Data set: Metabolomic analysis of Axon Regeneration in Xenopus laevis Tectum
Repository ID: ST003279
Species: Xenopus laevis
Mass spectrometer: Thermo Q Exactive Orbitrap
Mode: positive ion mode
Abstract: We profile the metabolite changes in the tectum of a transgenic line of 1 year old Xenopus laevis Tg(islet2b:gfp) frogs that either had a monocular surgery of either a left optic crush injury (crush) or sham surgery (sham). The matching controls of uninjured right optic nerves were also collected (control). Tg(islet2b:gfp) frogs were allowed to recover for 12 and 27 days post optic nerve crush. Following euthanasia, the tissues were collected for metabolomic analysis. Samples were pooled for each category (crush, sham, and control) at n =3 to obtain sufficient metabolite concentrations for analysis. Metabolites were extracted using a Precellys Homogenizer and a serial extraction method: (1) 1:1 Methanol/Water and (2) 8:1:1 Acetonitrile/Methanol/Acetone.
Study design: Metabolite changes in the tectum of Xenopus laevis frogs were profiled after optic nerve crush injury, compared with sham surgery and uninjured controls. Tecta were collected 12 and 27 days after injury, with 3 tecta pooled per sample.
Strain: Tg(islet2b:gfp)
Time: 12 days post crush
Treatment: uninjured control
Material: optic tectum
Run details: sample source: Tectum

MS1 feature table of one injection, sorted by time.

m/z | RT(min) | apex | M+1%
342.3352 | 2.14 | 2.4e5 | -
312.2883 | 2.14 | 2.4e5 | -
285.2889 | 2.14 | 2.4e5 | -
342.2108 | 2.14 | 2.4e5 | -
366.2906 | 2.14 | 2.3e5 | 24
271.2732 | 2.14 | 2.3e5 | -
144.9816 | 2.14 | 2.3e5 | -
270.2780 | 2.14 | 2.2e5 | -
153.1381 | 2.14 | 2.2e5 | -
251.1843 | 2.14 | 2.2e5 | -
597.3373 | 2.14 | 2.1e5 | -
242.2832 | 2.14 | 2.1e5 | 22
173.0778 | 2.14 | 2.1e5 | -
299.3045 | 2.14 | 2.0e5 | -
258.2780 | 2.14 | 2.0e5 | -
296.2420 | 2.14 | 2.0e5 | -
587.2724 | 2.14 | 2.0e5 | -
493.3114 | 2.14 | 2.0e5 | 32
553.3114 | 2.14 | 2.0e5 | -
393.2842 | 2.14 | 2.0e5 | 25
303.1402 | 2.14 | 1.9e5 | -
296.2935 | 2.14 | 1.9e5 | -
641.3634 | 2.14 | 1.8e5 | -
483.1634 | 2.14 | 1.8e5 | -
155.1439 | 2.14 | 1.7e5 | -
250.2003 | 2.14 | 1.7e5 | -
313.1972 | 2.14 | 1.7e5 | -
654.4144 | 2.14 | 1.7e5 | -
338.2593 | 2.14 | 1.6e5 | -
139.0497 | 2.14 | 1.6e5 | -
123.0550 | 2.14 | 1.6e5 | -
631.2985 | 2.14 | 1.5e5 | 38
489.3594 | 2.14 | 1.5e5 | -
527.2723 | 2.14 | 1.5e5 | 18
319.1140 | 2.14 | 1.5e5 | -
400.3041 | 2.14 | 1.5e5 | -
449.2853 | 2.14 | 1.4e5 | -
196.1073 | 2.14 | 1.4e5 | -
283.1739 | 2.14 | 1.4e5 | -
438.3770 | 2.14 | 1.4e5 | -
543.2463 | 2.14 | 1.4e5 | -
180.0873 | 2.14 | 1.4e5 | -
195.1485 | 2.14 | 1.4e5 | -
127.1227 | 2.14 | 1.4e5 | -
270.3143 | 2.14 | 1.4e5 | -
509.2855 | 2.14 | 1.4e5 | -
462.3476 | 2.14 | 1.4e5 | -
331.2075 | 2.14 | 1.4e5 | -
84.0640 | 2.14 | 1.3e5 | -
675.3240 | 2.14 | 1.3e5 | -
434.2650 | 2.14 | 1.3e5 | -
340.3196 | 2.14 | 1.3e5 | -
386.2367 | 2.14 | 1.3e5 | -
173.1067 | 2.14 | 1.2e5 | -
719.3503 | 2.14 | 1.2e5 | -
140.0677 | 2.14 | 1.2e5 | -
440.4080 | 2.14 | 1.2e5 | -
330.3141 | 2.14 | 1.2e5 | -
449.3466 | 2.14 | 1.2e5 | -
430.2630 | 2.14 | 1.2e5 | -
148.0962 | 2.14 | 1.2e5 | -
570.3155 | 2.14 | 1.2e5 | -
347.1660 | 2.14 | 1.1e5 | -
228.2314 | 2.14 | 1.1e5 | -
483.2464 | 2.14 | 1.1e5 | -
312.3611 | 2.14 | 1.1e5 | -
462.2401 | 2.14 | 1.1e5 | -
280.1896 | 2.14 | 1.1e5 | -
430.2417 | 2.14 | 1.1e5 | -
330.2260 | 2.14 | 1.1e5 | -
156.0416 | 2.14 | 1.0e5 | -
277.0764 | 2.14 | 1.0e5 | -
252.1431 | 2.14 | 1.0e5 | -
179.0630 | 2.14 | 1.0e5 | -
329.2348 | 2.14 | 9.8e4 | -
429.3709 | 2.14 | 9.7e4 | -
71.0819 | 2.14 | 9.7e4 | -
206.1015 | 2.14 | 9.6e4 | -
202.1794 | 2.14 | 9.6e4 | -
571.2986 | 2.14 | 9.6e4 | -
150.1272 | 2.14 | 9.5e4 | -
405.2595 | 2.14 | 9.4e4 | -
685.3894 | 2.14 | 9.4e4 | -
168.0649 | 2.14 | 9.4e4 | -
115.1228 | 2.16 | 1.1e5 | -
261.1302 | 2.23 | 1.3e6 | 8
217.1042 | 2.23 | 1.1e6 | -
180.0586 | 2.23 | 1.1e6 | -
365.1563 | 2.23 | 1.0e6 | 15
409.1823 | 2.23 | 9.4e5 | 17
282.3148 | 2.23 | 8.7e5 | 19
118.1227 | 2.23 | 8.5e5 | -
133.0759 | 2.23 | 8.3e5 | -
321.1301 | 2.23 | 7.6e5 | -
497.2345 | 2.23 | 7.6e5 | 26
95.0607 | 2.23 | 7.0e5 | -
100.1124 | 2.23 | 6.4e5 | -
203.1750 | 2.23 | 5.9e5 | -
132.1017 | 2.23 | 5.5e5 | -
116.1071 | 2.23 | 4.9e5 | -
